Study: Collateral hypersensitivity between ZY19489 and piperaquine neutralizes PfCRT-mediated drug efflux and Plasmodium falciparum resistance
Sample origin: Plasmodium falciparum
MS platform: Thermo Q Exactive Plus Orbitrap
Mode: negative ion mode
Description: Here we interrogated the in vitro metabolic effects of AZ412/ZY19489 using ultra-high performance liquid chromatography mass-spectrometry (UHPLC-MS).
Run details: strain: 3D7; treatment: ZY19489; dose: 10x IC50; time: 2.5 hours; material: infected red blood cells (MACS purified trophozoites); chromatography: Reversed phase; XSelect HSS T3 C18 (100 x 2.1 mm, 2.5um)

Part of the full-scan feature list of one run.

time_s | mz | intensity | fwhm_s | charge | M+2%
1244 | 279.164 | 5.2e5 | 5 | 1 | -
1244 | 464.303 | 3.2e5 | 6 | 1 | -
1244 | 363.267 | 1.7e5 | 12 | - | -
1244 | 440.259 | 1.7e5 | 6 | - | -
1244 | 394.275 | 1.1e5 | 9 | - | -
1244 | 582.524 | 8.8e4 | 44 | - | -
1244 | 402.307 | 8.6e4 | 12 | - | -
1244 | 309.256 | 8.0e4 | 5 | - | -
1244 | 306.245 | 6.1e4 | 6 | - | -
1245 | 450.288 | 1.4e5 | 23 | - | -
1245 | 458.406 | 1.2e5 | 8 | - | -
1245 | 390.249 | 8.3e4 | 5 | - | -
1245 | 372.233 | 7.0e4 | 15 | - | -
1245 | 426.243 | 6.3e4 | 4 | - | -
1245 | 406.238 | 6.0e4 | 6 | - | -
1245 | 430.282 | 2.4e5 | 7 | 1 | -
1245 | 362.248 | 1.7e5 | 5 | - | -
1245 | 493.366 | 1.5e5 | 8 | - | -
1245 | 388.228 | 1.2e5 | 6 | - | -
1245 | 480.455 | 1.0e5 | 13 | - | -
1245 | 417.325 | 7.9e4 | 12 | - | -
1245 | 272.224 | 7.6e4 | 6 | - | -
1246 | 307.240 | 7.8e4 | 8 | - | -
1246 | 374.248 | 6.7e4 | 16 | - | -
1246 | 473.325 | 6.5e4 | 6 | - | -
1246 | 264.198 | 2.9e5 | 10 | 1 | -
1246 | 325.287 | 2.7e5 | 5 | 1 | -
1246 | 390.339 | 1.1e5 | 6 | - | -
1246 | 313.251 | 8.2e4 | 15 | - | -
1246 | 451.392 | 7.1e4 | 5 | - | -
1246 | 317.213 | 6.2e4 | 4 | - | -
1247 | 526.461 | 3.6e5 | 12 | 1 | -
1247 | 373.272 | 3.5e5 | 6 | 1 | -
1247 | 414.288 | 1.6e5 | 19 | - | -
1247 | 334.288 | 1.3e5 | 7 | - | -
1247 | 663.582 | 9.2e4 | 4 | - | -
1247 | 375.250 | 8.7e4 | 6 | - | -
1247 | 384.289 | 7.1e4 | 4 | - | -
1247 | 449.188 | 6.7e4 | 6 | - | -
1247 | 487.134 | 6.6e4 | 4 | - | -
